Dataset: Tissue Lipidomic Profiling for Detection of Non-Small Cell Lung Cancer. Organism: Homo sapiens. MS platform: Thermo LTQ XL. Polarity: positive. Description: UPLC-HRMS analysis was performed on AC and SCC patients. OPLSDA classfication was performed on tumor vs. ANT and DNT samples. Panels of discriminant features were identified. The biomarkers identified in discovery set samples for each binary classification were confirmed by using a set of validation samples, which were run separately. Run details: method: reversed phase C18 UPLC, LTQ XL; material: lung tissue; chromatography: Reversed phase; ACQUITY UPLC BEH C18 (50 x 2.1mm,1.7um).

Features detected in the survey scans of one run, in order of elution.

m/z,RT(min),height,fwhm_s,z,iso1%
199.1392,9.92,6.5e3,5,-,-
89.8442,9.92,5.6e3,5,-,-
494.5699,9.92,4.4e3,5,-,-
170.0668,9.92,3.8e3,8,-,-
117.1015,9.92,2.6e3,17,-,-
126.0543,9.92,2.5e3,62,-,-
255.1952,9.92,2.0e3,17,-,-
60.0437,9.93,4.1e4,5,-,-
85.1763,9.93,3.6e4,5,-,-
85.2877,9.93,9.3e3,4,-,-
338.3328,9.93,3.4e3,21,-,-
199.1318,9.93,3.0e3,18,-,-
412.3766,9.93,2.7e3,22,-,-
128.0698,9.93,2.3e3,22,-,-
796.5371,9.93,1.8e3,16,-,-
79.0206,9.95,5.6e4,30,-,-
110.0594,9.95,1.2e4,14,-,-
758.5750,9.95,8.1e3,12,-,-
244.1928,9.95,5.7e3,62,-,-
174.1280,9.95,5.4e3,4,-,-
172.1519,9.95,3.1e3,12,-,-
432.2357,9.95,2.3e3,53,-,-
60.4385,9.95,1.8e3,46,-,-
818.6105,9.95,1.7e3,9,-,-
692.5564,9.97,1.6e4,13,1,51
199.1369,9.97,6.0e3,18,-,-
158.9644,9.97,3.3e3,15,-,-
693.5706,9.97,2.8e3,6,-,-
195.1373,9.97,2.4e3,7,-,-
384.3238,9.97,2.4e3,26,-,-
59.0604,9.97,2.3e3,5,-,-
214.0889,9.98,6.0e3,37,-,-
273.4902,9.98,5.8e3,15,-,-
429.7653,9.98,3.9e3,11,-,-
386.3572,9.98,3.3e3,28,-,-
393.2901,9.98,2.7e3,11,-,-
831.5681,9.98,2.7e3,12,-,-
89.8438,9.98,2.6e3,15,-,-
98.0594,9.98,2.0e3,5,-,-
181.1328,9.98,1.9e3,27,-,-
191.0074,9.98,1.8e3,8,-,-
68.7628,9.98,1.7e3,13,-,-
85.1763,10.00,2.4e4,7,-,-
746.5657,10.00,1.3e4,17,1,47
90.0542,10.00,7.9e3,63,-,-
330.3399,10.00,3.5e3,24,-,-
180.0800,10.00,3.4e3,26,-,-
109.0753,10.00,2.8e3,8,-,-
116.0700,10.00,2.2e3,58,-,-
172.0963,10.00,2.0e3,17,-,-
61.0642,10.02,9.1e4,12,-,-
60.0437,10.02,4.1e4,20,-,-
792.5868,10.02,2.0e4,14,-,-
766.5517,10.02,6.0e3,17,-,-
339.3432,10.02,4.5e3,38,-,-
766.6041,10.02,4.0e3,8,-,-
789.5544,10.02,3.5e3,12,-,-
966.9700,10.02,3.4e3,10,-,-
111.0546,10.02,3.3e3,16,-,-
104.1144,10.02,3.2e3,61,-,-
241.7448,10.02,2.9e3,11,-,-
794.5930,10.02,2.3e3,22,-,-
199.1485,10.02,2.2e3,5,-,-
315.7474,10.02,1.9e3,10,-,-
796.5539,10.02,1.7e3,15,-,-
611.1898,10.03,6.8e3,16,-,-
612.1772,10.03,5.7e3,12,-,-
612.1867,10.03,4.6e3,14,-,-
170.0670,10.03,4.5e3,3,-,-
186.1481,10.03,4.3e3,30,-,-
199.1449,10.03,4.2e3,8,-,-
153.1016,10.03,4.0e3,3,-,-
124.0750,10.03,3.9e3,17,-,-
720.5608,10.03,2.8e3,10,-,-
836.6063,10.03,2.7e3,20,-,-
192.1376,10.03,2.6e3,25,-,-
120.0437,10.03,2.6e3,15,-,-
254.0312,10.03,1.9e3,27,-,-
125.0702,10.05,4.4e3,9,-,-
382.3304,10.05,2.8e3,33,-,-
171.1490,10.07,5.3e4,54,-,-
116.1428,10.07,3.0e4,164,-,-
742.5358,10.07,2.5e3,16,-,-
216.1588,10.07,1.9e3,28,-,-
88.0750,10.09,4.0e4,34,-,-
610.1811,10.09,2.7e4,13,1,36
184.1711,10.09,4.3e3,18,-,-
365.2387,10.09,3.8e3,7,-,-
234.1328,10.09,3.0e3,15,-,-
284.2939,10.09,2.0e3,7,-,-
716.5575,10.10,5.5e4,19,1,23
197.2115,10.10,8.6e3,4,-,-
793.5895,10.10,7.0e3,15,-,-
835.6133,10.10,5.8e3,8,-,-
274.2770,10.10,5.6e3,12,-,-
332.1524,10.10,4.3e3,36,-,-
812.5413,10.10,3.8e3,15,-,-
429.4028,10.10,3.8e3,63,-,-
336.3251,10.10,1.7e3,26,-,-
218.1406,10.12,4.2e3,9,-,-
